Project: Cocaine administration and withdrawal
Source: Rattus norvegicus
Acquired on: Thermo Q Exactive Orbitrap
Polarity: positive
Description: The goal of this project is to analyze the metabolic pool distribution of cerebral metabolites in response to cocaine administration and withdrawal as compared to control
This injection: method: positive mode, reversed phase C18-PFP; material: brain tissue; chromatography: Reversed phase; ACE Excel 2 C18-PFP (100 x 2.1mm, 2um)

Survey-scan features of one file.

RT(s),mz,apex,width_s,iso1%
132,403.0,7.5e4,2,-
132,213.1,7.3e4,2,-
132,193.2,6.4e4,3,-
132,194.1,6.2e4,2,-
132,191.3,3.5e4,1,-
132,340.1,3.0e4,6,-
132,655.1,2.9e4,2,-
132,399.3,7.4e4,1,-
132,397.9,4.5e4,2,-
132,824.8,3.5e4,2,-
132,822.9,3.3e4,2,-
132,265.0,2.9e4,3,-
132,484.1,2.9e4,3,-
133,348.9,1.3e5,2,30
133,431.0,9.4e4,2,26
133,95.7,8.5e4,4,-
133,281.2,8.0e4,1,-
133,490.9,6.7e4,3,-
133,869.9,6.1e4,1,60
133,819.9,5.0e4,1,-
133,735.6,4.1e4,2,-
133,335.0,3.5e4,4,-
133,840.9,3.3e4,3,-
133,305.1,2.9e4,7,-
133,299.2,3.1e4,3,-
133,490.6,3.0e4,3,-
134,354.2,1.2e5,2,-
134,807.7,5.0e4,2,-
134,531.0,3.3e4,2,-
134,473.8,3.1e4,2,-
134,335.6,3.1e4,2,-
134,223.2,1.4e5,10,-
134,164.1,5.3e4,11,-
134,298.1,3.2e4,2,-
134,526.3,3.1e4,3,-
134,259.3,7.0e4,3,-
134,525.7,3.8e4,2,-
134,394.6,3.1e4,3,-
134,267.2,3.1e4,6,-
135,456.5,8.9e4,2,-
135,457.5,6.1e4,2,35
135,359.4,5.0e4,2,35
136,612.1,8.1e4,6,33
136,499.7,4.0e4,2,-
136,161.2,3.1e4,20,-
136,431.2,1.3e5,2,-
136,646.0,9.3e4,2,32
136,580.0,3.8e4,4,-
136,117.2,3.8e4,20,-
136,541.0,2.9e4,2,-
136,315.2,2.8e4,4,-
136,96.2,9.4e4,7,-
136,295.2,7.4e4,2,-
136,434.9,3.8e4,3,-
136,225.1,3.8e4,2,-
136,741.7,3.1e4,1,-
136,646.6,2.9e4,2,-
137,579.5,4.7e4,2,-
137,337.1,3.3e4,4,-
137,552.0,6.2e4,2,-
137,482.4,3.0e4,2,-
138,465.6,1.0e5,3,20
138,442.5,7.5e4,2,-
138,663.0,5.7e4,2,-
138,324.2,5.5e4,2,32
138,459.6,1.4e5,3,-
138,612.5,1.3e5,4,-
138,367.9,9.4e4,4,33
138,481.9,8.0e4,2,-
138,91.2,3.3e4,40,-
138,764.6,3.1e4,2,-
138,448.3,2.8e4,2,-
140,221.3,1.3e5,7,-
140,222.2,4.8e4,17,-
140,292.4,4.3e4,2,-
140,104.2,3.7e4,28,-
140,252.3,3.3e4,2,-
140,373.0,3.1e4,2,-
140,300.3,7.6e4,3,-
140,206.1,6.2e4,2,-
140,281.3,4.9e4,3,-
140,476.9,3.1e4,4,-
141,507.9,1.3e5,2,-
141,226.1,7.0e4,2,-
141,274.0,6.1e4,2,-
141,194.1,6.1e4,3,-
141,476.5,5.7e4,2,-
141,460.2,4.2e4,2,-
141,483.0,2.9e4,2,-
141,306.2,1.1e5,2,-
141,506.9,5.7e4,2,-
141,176.1,5.0e4,2,-
141,338.3,3.3e4,3,-
142,445.1,1.2e5,2,-
142,216.1,7.1e4,11,-
142,137.2,5.1e4,5,-
142,431.0,3.7e4,3,-
142,574.4,9.6e4,3,19
142,515.0,4.5e4,1,-
142,431.3,4.4e4,3,-
